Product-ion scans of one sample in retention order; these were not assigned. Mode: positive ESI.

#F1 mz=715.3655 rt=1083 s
strong (>30%): 378.167
medium (5-30%): 715.364 217.134 245.129 582.344 70.066 435.247 281.104 491.245
weak (<5%): 554.330

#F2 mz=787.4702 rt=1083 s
strong (>30%): 211.146 183.153 509.281 297.206 509.326 622.402 186.088 509.300 464.279
medium (5-30%): 70.068 271.179 228.130 393.228 367.243 769.475 396.239 254.145 324.223 436.293 396.216 367.223 299.167 299.186

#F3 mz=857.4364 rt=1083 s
strong (>30%): 595.298 482.218 369.142 857.446
medium (5-30%): 240.096 839.413 263.142 437.201 454.237 839.325 482.163

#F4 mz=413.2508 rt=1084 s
strong (>30%): 413.256
medium (5-30%): 353.230
weak (<5%): 297.103 86.098 142.048 395.274 259.069 173.012

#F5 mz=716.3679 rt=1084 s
strong (>30%): 379.171 716.378 217.135 378.166
medium (5-30%): 436.262 218.138 378.182 378.149 245.121 681.257 281.095 197.126 492.247 120.089 583.330 555.335 121.091

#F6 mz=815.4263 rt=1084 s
strong (>30%): 591.310 460.209 684.334 556.260 217.131 815.428 797.442
medium (5-30%): 531.253 314.141 666.340 245.133 797.390 487.236 441.249 314.171
weak (<5%): 227.179

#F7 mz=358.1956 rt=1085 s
strong (>30%): 295.165 341.103 341.073
medium (5-30%): 91.051 95.046 167.075 165.065 137.056 131.089 115.051 57.070 69.072 267.152 239.182 231.142

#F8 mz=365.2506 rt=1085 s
strong (>30%): 347.191 347.230 234.104 220.154
medium (5-30%): 91.054 81.073 205.062 67.058 149.109 138.092

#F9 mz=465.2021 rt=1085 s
strong (>30%): 465.198
medium (5-30%): 447.207 322.153
weak (<5%): 275.113 237.098 237.120 351.193

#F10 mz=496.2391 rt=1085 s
strong (>30%): 496.240
medium (5-30%): 353.178 399.201
weak (<5%): 286.116 267.102 478.202 478.227 182.079 268.109 478.163 370.115

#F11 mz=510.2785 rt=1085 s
strong (>30%): 277.219 338.266 320.254
medium (5-30%): 492.242 177.085 173.110 149.129 195.144 161.132 397.193 317.167 259.090 109.105

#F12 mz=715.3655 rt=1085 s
strong (>30%): 378.160 217.134
medium (5-30%): 245.134 715.369 491.256 554.323 435.261 281.122 280.091

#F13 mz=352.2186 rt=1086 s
strong (>30%): 352.214 293.156 317.208 147.101 120.085 98.065
medium (5-30%): 307.171 136.081 107.087

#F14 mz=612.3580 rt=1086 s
strong (>30%): 357.071 356.080 267.001 355.092 594.204 250.080
medium (5-30%): 282.058 281.057 368.155 323.182 268.980 491.029 384.256 355.071 352.115 136.078 73.049 72.082 283.048 269.011 259.136 221.093 173.112 147.069 295.217 287.159 281.043

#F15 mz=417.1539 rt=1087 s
strong (>30%): 167.070 233.085 205.085 181.047
medium (5-30%): 235.088 417.152 399.192 258.082 381.142 91.050 155.118 115.051 165.054 137.055 269.186 172.864
weak (<5%): 72.087

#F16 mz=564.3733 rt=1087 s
strong (>30%): 564.373
medium (5-30%): 546.367 334.313 352.336 352.310 334.298 370.325 528.347 370.344
weak (<5%): 208.209 336.143 95.082 451.138 254.209 528.372 236.203 93.071 81.072 133.105 96.085

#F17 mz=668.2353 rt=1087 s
strong (>30%): 668.244
medium (5-30%): 441.157 633.233 341.041
weak (<5%): 441.137

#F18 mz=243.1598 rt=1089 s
strong (>30%): 243.159
medium (5-30%): 143.074 185.123
weak (<5%): 67.055

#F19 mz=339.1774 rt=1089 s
strong (>30%): 339.179
medium (5-30%): 215.080 195.099 160.987 55.058 109.070 97.108
weak (<5%): 257.011

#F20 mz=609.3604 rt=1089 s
strong (>30%): 609.362 353.171 240.091 353.185 466.284 144.102 466.257 563.210 466.240
medium (5-30%): 212.100 325.159 325.179 144.096

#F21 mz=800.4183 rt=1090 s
strong (>30%): 300.189
medium (5-30%): 334.179 413.280 169.097 473.243 782.252 388.155 501.221 141.104 422.271 782.377 669.314 669.336 282.178
weak (<5%): 141.093 388.133

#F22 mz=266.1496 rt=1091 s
strong (>30%): 109.075 220.142 266.152 107.062 152.085 135.058 164.081 177.090 108.070
medium (5-30%): 110.979 56.970 84.078 70.071 178.102

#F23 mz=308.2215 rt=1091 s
strong (>30%): 308.220 290.210
medium (5-30%): 192.141 262.120 122.060 136.076 262.212 171.121 206.151 123.070 272.193 150.087
weak (<5%): 120.082 178.088

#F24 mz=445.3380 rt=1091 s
strong (>30%): 86.097 245.180 341.022 128.111
medium (5-30%): 309.078 269.175 269.190 245.201 156.096 69.073 73.051 427.175

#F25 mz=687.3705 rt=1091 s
strong (>30%): 687.377 350.164 217.132 332.166 350.179 582.329
medium (5-30%): 669.343 669.389 245.127 582.348 253.121 573.181 582.300 572.122 554.330 120.083 435.243 70.067 357.065 161.057 211.099
weak (<5%): 197.124 669.307

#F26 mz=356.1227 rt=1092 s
strong (>30%): 209.070 181.076 237.072
medium (5-30%): 310.115 154.062 227.074 255.079 268.010 338.123 356.121 73.044 237.061

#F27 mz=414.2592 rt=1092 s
strong (>30%): 414.263
medium (5-30%): 241.080 165.055
weak (<5%): 296.217 279.055

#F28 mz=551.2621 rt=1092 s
strong (>30%): 323.112 195.058 212.086 436.192 167.065 306.090
medium (5-30%): 436.202 295.118 461.163 167.049 212.073 295.104 473.171 167.085

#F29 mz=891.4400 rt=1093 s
strong (>30%): 368.154 629.346 515.246 629.296 628.293 351.132 516.215 488.222 515.210 369.151
medium (5-30%): 629.326 516.242 515.232 488.245 453.135 369.168 351.113 295.132 515.200 263.140

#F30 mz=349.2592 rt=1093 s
strong (>30%): 232.096 295.213 91.053 120.088 165.130
medium (5-30%): 129.068 277.140 81.069 143.080 189.053 99.086

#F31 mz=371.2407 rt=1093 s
strong (>30%): 266.999 250.966 355.066
medium (5-30%): 73.049 248.989 281.050 265.027 206.998 268.970
weak (<5%): 222.927 129.056 149.049

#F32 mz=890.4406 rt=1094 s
strong (>30%): 628.308 368.158 515.218
medium (5-30%): 376.229 240.099 263.138 248.135 515.242 498.196 222.089 351.113

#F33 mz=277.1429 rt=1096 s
strong (>30%): 143.857 213.123 157.066
medium (5-30%): 67.057

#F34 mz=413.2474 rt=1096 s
strong (>30%): 413.246
medium (5-30%): 211.053 367.147 310.126 155.114 395.268 301.151
weak (<5%): 240.114 249.058 221.078 155.059 305.102 239.042 95.082 67.058

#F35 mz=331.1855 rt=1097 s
strong (>30%): 313.041 179.034 98.984 158.116 315.052 86.097 72.085 198.155 151.037
medium (5-30%): 228.086 121.026 106.047 79.056 135.116 285.148 67.059 60.047 172.055 267.039 200.098
weak (<5%): 80.970

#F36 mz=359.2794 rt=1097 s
strong (>30%): 287.126 86.095 198.151 247.096 81.067
medium (5-30%): 162.089 69.071 95.045 313.121 213.173 183.111 144.076 91.061

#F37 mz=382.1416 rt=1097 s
strong (>30%): 171.021 153.994 364.247 70.067
medium (5-30%): 227.037 239.079 259.134 178.122 116.075 290.135 70.074 264.097
weak (<5%): 200.078

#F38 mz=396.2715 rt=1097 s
strong (>30%): 221.958 249.115 143.086
medium (5-30%): 205.080

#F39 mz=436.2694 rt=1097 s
strong (>30%): 124.036 149.025
medium (5-30%): 186.084 161.136 436.268 93.069 277.090 274.089 259.067 197.022

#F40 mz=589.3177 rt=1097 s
strong (>30%): 527.263 320.116
medium (5-30%): 185.052

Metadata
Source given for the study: vinegar
Instrument: Agilent 5977B,  TripleTOF5600
Material: commercial vinegar
Project: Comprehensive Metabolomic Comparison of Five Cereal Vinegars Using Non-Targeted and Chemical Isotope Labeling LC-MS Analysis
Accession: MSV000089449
